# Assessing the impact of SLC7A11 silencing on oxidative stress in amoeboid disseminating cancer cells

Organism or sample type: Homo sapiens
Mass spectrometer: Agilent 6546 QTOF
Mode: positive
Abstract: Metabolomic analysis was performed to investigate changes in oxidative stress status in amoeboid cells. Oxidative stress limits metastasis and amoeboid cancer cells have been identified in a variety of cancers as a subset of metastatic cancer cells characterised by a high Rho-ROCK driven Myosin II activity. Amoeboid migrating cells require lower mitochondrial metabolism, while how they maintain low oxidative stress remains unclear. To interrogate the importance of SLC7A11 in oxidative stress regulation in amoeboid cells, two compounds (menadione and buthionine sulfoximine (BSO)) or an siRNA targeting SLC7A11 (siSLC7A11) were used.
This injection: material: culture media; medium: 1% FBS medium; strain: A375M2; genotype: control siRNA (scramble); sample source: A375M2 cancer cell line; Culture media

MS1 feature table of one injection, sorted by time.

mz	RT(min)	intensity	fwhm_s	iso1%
769.069	7.32	8.1e3	4	-
436.977	7.32	7.0e3	7	-
220.943	7.32	6.6e3	13	-
158.128	7.32	5.9e3	12	-
753.098	7.32	5.9e3	10	-
352.145	7.32	5.8e3	7	-
1013.172	7.32	5.7e3	4	-
309.153	7.32	5.2e3	11	-
439.110	7.34	3.7e4	5	19
239.032	7.34	2.4e4	17	-
771.266	7.34	2.1e4	4	-
703.125	7.34	2.0e4	6	32
443.044	7.34	1.6e4	13	29
414.995	7.34	1.5e4	7	-
483.136	7.34	1.4e4	5	-
423.134	7.34	1.3e4	5	-
166.071	7.34	1.1e4	5	-
741.071	7.34	9.9e3	6	-
305.118	7.34	9.5e3	6	-
533.168	7.34	8.9e3	5	-
182.108	7.34	8.2e3	11	-
399.018	7.34	5.7e3	11	-
513.160	7.34	5.5e3	5	-
401.007	7.34	5.4e3	13	-
155.080	7.35	3.2e4	12	-
175.085	7.35	2.6e4	6	17
158.058	7.35	2.3e4	7	-
139.085	7.35	2.3e4	12	-
217.117	7.35	1.8e4	12	-
157.075	7.35	1.4e4	12	-
110.975	7.35	1.3e4	17	-
285.036	7.35	8.4e3	13	-
485.097	7.35	7.5e3	6	-
258.143	7.35	6.4e3	9	-
137.070	7.35	5.8e3	14	-
143.080	7.37	3.4e4	10	-
277.137	7.37	3.4e4	5	19
262.163	7.37	3.0e4	5	-
203.080	7.37	2.3e4	7	-
221.090	7.37	1.9e4	6	-
231.132	7.37	1.8e4	5	-
190.069	7.37	9.5e3	5	-
158.079	7.37	9.4e3	6	-
529.123	7.37	9.3e3	7	-
731.121	7.37	8.6e3	9	-
101.070	7.37	8.0e3	11	-
511.132	7.37	6.8e3	4	-
141.065	7.37	5.8e3	7	-
168.062	7.39	2.3e4	4	-
245.146	7.39	2.2e4	8	-
311.053	7.39	1.3e4	6	-
132.064	7.39	1.3e4	7	-
583.152	7.39	1.0e4	4	-
155.117	7.39	9.7e3	5	-
508.998	7.39	8.8e3	10	-
292.124	7.39	7.7e3	5	-
434.209	7.39	7.7e3	8	-
186.075	7.39	7.7e3	5	-
493.031	7.39	7.3e3	5	-
229.063	7.39	6.6e3	5	-
144.064	7.39	6.1e3	8	-
249.053	7.39	5.7e3	5	-
213.085	7.39	5.6e3	5	-
237.120	7.39	5.4e3	9	-
684.955	7.39	5.1e3	16	-
487.015	7.40	3.5e4	5	-
169.132	7.40	1.5e4	12	-
317.070	7.40	1.3e4	6	-
662.977	7.40	1.2e4	5	-
378.174	7.40	1.1e4	7	-
242.130	7.40	1.0e4	9	-
471.037	7.40	7.8e3	5	-
122.059	7.40	7.7e3	12	-
167.116	7.40	6.5e3	12	-
213.122	7.42	2.9e4	11	-
150.054	7.42	6.8e3	9	-
454.179	7.42	5.5e3	5	-
109.004	7.44	2.1e4	6	-
153.101	7.44	1.8e4	13	-
182.056	7.44	1.3e4	7	-
184.115	7.44	1.0e4	10	-
259.073	7.44	9.4e3	7	-
213.068	7.44	8.9e3	9	-
380.092	7.44	6.5e3	6	-
392.190	7.44	5.5e3	5	-
124.075	7.44	5.4e3	20	-
152.055	7.45	2.8e4	6	-
159.064	7.45	2.4e4	5	-
634.983	7.45	2.4e4	6	-
194.102	7.45	1.8e4	6	-
204.047	7.45	1.4e4	12	-
297.099	7.45	1.3e4	5	-
320.094	7.45	1.2e4	6	-
496.968	7.45	1.1e4	6	-
566.842	7.45	9.5e3	34	-
672.930	7.45	7.4e3	14	-
311.118	7.45	5.9e3	6	-
136.038	7.45	5.6e3	7	-
917.034	7.45	5.6e3	4	-
135.029	7.45	5.5e3	6	-
151.060	7.47	1.3e4	7	-
337.146	7.47	6.2e3	9	-
739.341	7.47	6.1e3	8	-
705.085	7.47	5.9e3	11	-
298.113	7.47	5.6e3	4	-
507.202	7.47	5.4e3	7	-
455.026	7.49	1.2e4	11	26
525.188	7.49	8.7e3	8	-
279.063	7.49	8.5e3	11	-
418.191	7.49	7.0e3	6	-
398.127	7.49	7.0e3	7	-
108.043	7.49	6.4e3	15	-
104.049	7.49	6.0e3	13	-
235.106	7.49	5.5e3	17	-
201.077	7.50	3.2e4	11	-
142.085	7.50	2.4e4	12	-
243.121	7.50	1.4e4	13	-
184.050	7.50	1.2e4	9	-
233.083	7.50	1.2e4	5	-
279.070	7.50	9.6e3	10	-
245.084	7.50	8.6e3	5	-
222.069	7.50	8.4e3	5	-
147.077	7.50	8.3e3	6	-
638.232	7.50	7.7e3	6	-
133.063	7.50	6.9e3	8	-
195.097	7.50	6.9e3	11	-
173.081	7.50	6.4e3	4	-
477.007	7.50	5.9e3	10	-
525.128	7.50	5.6e3	6	-
110.034	7.50	5.5e3	9	-
616.254	7.52	2.4e4	7	29
240.083	7.52	1.5e4	7	-
203.055	7.52	1.3e4	11	-
445.078	7.52	7.6e3	7	-
103.020	7.52	7.2e3	14	-
445.005	7.52	6.8e3	12	-
531.085	7.52	6.4e3	7	-
398.201	7.52	5.9e3	6	-
142.031	7.52	5.5e3	20	-
137.045	7.54	3.6e4	7	-
460.982	7.54	3.4e4	12	17
392.119	7.54	3.2e4	7	18
305.083	7.54	2.7e4	7	16
249.069	7.54	2.4e4	16	-
285.020	7.54	2.2e4	13	15
186.057	7.54	1.9e4	13	-
317.070	7.54	1.7e4	6	-
211.142	7.54	1.5e4	5	-
197.988	7.54	1.5e4	14	-
557.118	7.54	1.2e4	6	-
391.114	7.54	9.3e3	12	-
583.152	7.54	8.4e3	4	-
191.080	7.54	7.5e3	7	-
336.089	7.54	6.6e3	9	-
184.005	7.54	6.4e3	8	-
154.047	7.54	6.4e3	9	-
140.999	7.54	5.8e3	8	-
168.050	7.54	5.6e3	6	-
330.127	7.54	5.5e3	5	-
707.047	7.54	5.4e3	6	-
217.093	7.54	5.3e3	12	-
227.111	7.55	2.6e4	8	-
291.099	7.55	2.4e4	10	16
311.053	7.55	2.4e4	6	-
675.290	7.55	2.0e4	4	39
262.114	7.55	2.0e4	5	-
291.037	7.55	1.9e4	14	-
662.978	7.55	1.3e4	7	-
112.075	7.55	1.3e4	6	-
508.996	7.55	1.1e4	7	-
160.041	7.55	9.9e3	13	-
409.124	7.55	8.6e3	13	-
471.038	7.55	7.7e3	6	-
666.235	7.55	7.3e3	4	-
524.962	7.55	6.9e3	7	-
338.108	7.55	6.5e3	4	-
493.027	7.55	5.5e3	5	-
311.120	7.55	5.4e3	11	-
239.112	7.57	2.7e4	9	14
152.069	7.57	1.4e4	20	-
162.054	7.57	1.2e4	7	-
343.091	7.57	1.1e4	9	-
261.093	7.57	7.0e3	10	-
237.132	7.57	6.0e3	5	-
253.114	7.59	2.8e4	5	-
311.136	7.59	1.1e4	5	-
134.059	7.59	7.8e3	15	-
133.051	7.59	7.3e3	5	-
116.069	7.59	5.8e3	12	-
286.174	7.59	5.4e3	7	-
183.111	7.60	3.5e4	14	13
169.096	7.60	2.9e4	6	19
159.066	7.60	1.9e4	6	-
158.058	7.60	1.5e4	5	-
103.053	7.60	1.2e4	5	-
161.086	7.60	1.1e4	4	-
210.130	7.60	1.1e4	5	-
105.069	7.60	9.2e3	6	-
117.056	7.62	3.1e4	5	-
142.064	7.62	3.0e4	5	-
308.067	7.62	1.6e4	5	-
218.079	7.62	8.8e3	6	-
237.083	7.62	7.4e3	12	-
105.044	7.62	6.4e3	5	-
252.142	7.62	6.2e3	21	-
118.064	7.62	5.9e3	7	-
116.049	7.62	5.2e3	4	-
144.047	7.64	3.4e4	5	-
113.028	7.64	1.6e4	5	-
136.060	7.64	1.1e4	6	-
482.963	7.64	1.1e4	13	-
245.098	7.64	1.1e4	7	-
636.945	7.64	9.3e3	13	-
498.929	7.64	7.3e3	13	-
179.035	7.64	6.2e3	8	-
250.091	7.64	5.5e3	6	-
311.071	7.64	5.2e3	20	-
504.947	7.64	5.1e3	12	-
304.094	7.65	2.3e4	7	15
211.106	7.65	1.9e4	9	23
326.076	7.65	1.9e4	5	17
360.123	7.65	1.7e4	8	21
235.073	7.65	9.0e3	7	-
229.102	7.65	7.6e3	4	-
182.011	7.65	7.5e3	22	-
265.077	7.65	7.1e3	7	-
243.132	7.65	7.0e3	12	-
252.864	7.65	7.0e3	20	-
287.067	7.65	6.4e3	9	-
118.085	7.67	2.7e4	5	-
229.153	7.67	1.6e4	11	-
144.064	7.67	1.5e4	12	-
269.109	7.67	1.5e4	8	-
198.072	7.67	1.4e4	5	-
184.096	7.67	1.3e4	5	-
344.071	7.67	1.3e4	6	-
218.938	7.67	1.2e4	32	-
308.082	7.67	1.0e4	6	-
225.121	7.67	7.3e3	10	-
562.163	7.67	7.0e3	8	-
372.154	7.67	5.9e3	4	-
176.041	7.67	5.8e3	6	-
154.060	7.67	5.6e3	8	-
230.889	7.67	5.5e3	30	-
520.025	7.69	1.1e4	16	-
738.201	7.69	8.2e3	6	42
112.050	7.69	7.6e3	6	-
136.930	7.69	7.1e3	16	-
282.891	7.69	5.8e3	25	-
257.039	7.71	3.7e4	9	12
127.049	7.71	8.7e3	8	-
588.821	7.71	6.7e3	31	-
428.826	7.72	2.5e4	21	-
367.147	7.72	1.4e4	9	21
380.091	7.72	1.4e4	8	-
298.868	7.72	1.1e4	28	-
218.888	7.72	9.1e3	26	-
134.026	7.72	8.5e3	6	-
258.880	7.72	6.6e3	20	-
278.905	7.72	5.3e3	11	-
200.090	7.74	3.3e4	8	14
255.132	7.74	2.8e4	6	13
273.143	7.74	2.0e4	8	13
198.939	7.74	1.8e4	29	-
324.153	7.74	1.4e4	7	26
246.933	7.74	1.0e4	29	-
138.090	7.74	1.0e4	7	-
126.936	7.74	8.6e3	19	-
239.965	7.74	8.4e3	22	-
249.132	7.74	7.5e3	6	-
109.942	7.74	6.9e3	20	-
604.788	7.74	6.7e3	22	-
287.147	7.74	6.5e3	4	-
633.099	7.74	6.1e3	6	-
292.138	7.74	5.6e3	8	-
302.890	7.74	5.6e3	23	-
170.080	7.74	5.6e3	10	-
251.098	7.74	5.4e3	24	-
611.115	7.76	1.6e4	6	26
351.200	7.76	1.6e4	6	-
227.137	7.76	1.3e4	9	22
374.902	7.76	1.1e4	20	-
441.169	7.76	1.1e4	6	25
787.078	7.76	9.0e3	6	23
272.158	7.76	6.7e3	8	-
633.093	7.76	6.5e3	6	-
210.111	7.76	5.6e3	6	-
414.838	7.76	5.3e3	18	-
411.184	7.77	3.0e4	7	22
433.166	7.77	2.5e4	7	25
289.077	7.77	2.3e4	5	-
180.929	7.77	1.7e4	20	-
199.055	7.77	1.3e4	7	-
140.949	7.77	1.2e4	24	-
223.067	7.77	7.0e3	6	-
277.089	7.77	6.0e3	18	-
218.909	7.77	5.4e3	26	-
155.080	7.79	2.0e4	9	9
328.136	7.79	1.8e4	11	-
279.098	7.79	1.5e4	5	-
150.057	7.79	9.8e3	5	-
218.054	7.79	9.4e3	7	-
315.143	7.79	6.7e3	5	-
118.946	7.79	5.3e3	19	-
104.052	7.79	5.3e3	4	-
102.925	7.81	3.0e4	20	-
384.112	7.81	2.0e4	6	15
168.088	7.81	1.0e4	6	-
477.106	7.81	9.1e3	5	-
302.194	7.81	8.7e3	5	-
252.071	7.81	7.6e3	6	-
766.048	7.81	7.4e3	7	-
118.927	7.81	6.3e3	24	-
243.042	7.81	6.2e3	5	-
394.851	7.81	6.0e3	16	-
290.157	7.81	5.9e3	4	-
295.106	7.81	5.3e3	8	-
236.898	7.82	3.4e4	24	-
116.940	7.82	2.5e4	25	-
423.097	7.82	2.3e4	5	18
313.137	7.82	1.1e4	6	-
158.968	7.82	6.3e3	21	-
122.070	7.84	2.8e4	7	-
275.108	7.84	1.5e4	5	-
495.117	7.84	1.5e4	5	-
198.072	7.84	1.3e4	5	-
281.106	7.84	1.1e4	4	-
262.163	7.84	1.1e4	5	-
180.087	7.84	1.0e4	6	-
159.026	7.84	1.0e4	7	-
117.930	7.84	1.0e4	20	-
293.042	7.84	9.1e3	23	-
469.005	7.84	8.6e3	22	-
376.891	7.84	7.3e3	31	-
334.109	7.84	6.6e3	5	-
182.079	7.84	6.0e3	6	-
166.046	7.84	5.5e3	9	-
266.110	7.84	5.3e3	7	-
213.122	7.86	3.4e4	8	12
142.085	7.86	2.9e4	9	-
169.132	7.86	1.9e4	8	-
503.207	7.86	1.2e4	5	-
153.101	7.86	8.8e3	8	-
477.007	7.86	7.8e3	9	-
168.064	7.86	7.1e3	8	-
279.064	7.86	6.4e3	7	-
325.068	7.86	5.3e3	8	-
652.968	7.86	5.2e3	7	-
630.988	7.86	5.1e3	8	-
455.025	7.87	1.8e4	10	17
165.030	7.87	1.1e4	5	-
402.073	7.87	8.8e3	7	-
429.231	7.87	8.6e3	9	28
519.173	7.87	7.0e3	5	-
251.076	7.89	1.7e4	5	-
304.094	7.89	1.5e4	11	-
366.007	7.89	7.9e3	12	-
610.804	7.89	7.4e3	42	-
471.194	7.89	6.9e3	4	-
110.034	7.89	5.7e3	7	-
326.075	7.91	2.7e4	8	15
444.141	7.91	2.2e4	6	24
234.059	7.91	1.3e4	12	-
609.218	7.91	1.2e4	6	-
344.071	7.91	1.2e4	5	-
336.150	7.91	1.1e4	7	-
350.118	7.91	1.0e4	11	-
374.913	7.91	9.5e3	43	-
472.139	7.91	8.9e3	5	-
167.097	7.91	8.5e3	10	-
428.165	7.91	7.8e3	7	44
342.048	7.91	7.6e3	11	-
732.123	7.91	6.4e3	9	-
355.131	7.91	5.1e3	9	-
518.210	7.92	3.3e4	10	42
353.140	7.92	3.2e4	8	-
242.915	7.92	2.3e4	12	-
331.163	7.92	2.2e4	9	21
148.074	7.92	1.9e4	11	-
589.033	7.92	1.3e4	9	-
556.167	7.92	1.3e4	8	44
423.957	7.92	1.1e4	9	-
584.167	7.92	1.0e4	9	-
485.355	7.92	1.0e4	4	-
385.998	7.92	9.9e3	11	-
462.841	7.92	9.9e3	10	-
531.083	7.92	9.4e3	10	-
211.052	7.92	8.8e3	8	-
621.901	7.92	8.7e3	8	-
643.883	7.92	8.4e3	9	-
354.135	7.92	8.0e3	9	-
385.241	7.92	7.9e3	5	-
354.147	7.92	6.8e3	6	-
649.898	7.92	6.6e3	8	-
264.897	7.92	6.4e3	9	-
108.059	7.92	6.3e3	12	-
810.323	7.92	6.1e3	7	56
562.173	7.92	6.0e3	8	-
466.122	7.92	5.9e3	7	-
739.319	7.92	5.8e3	4	-
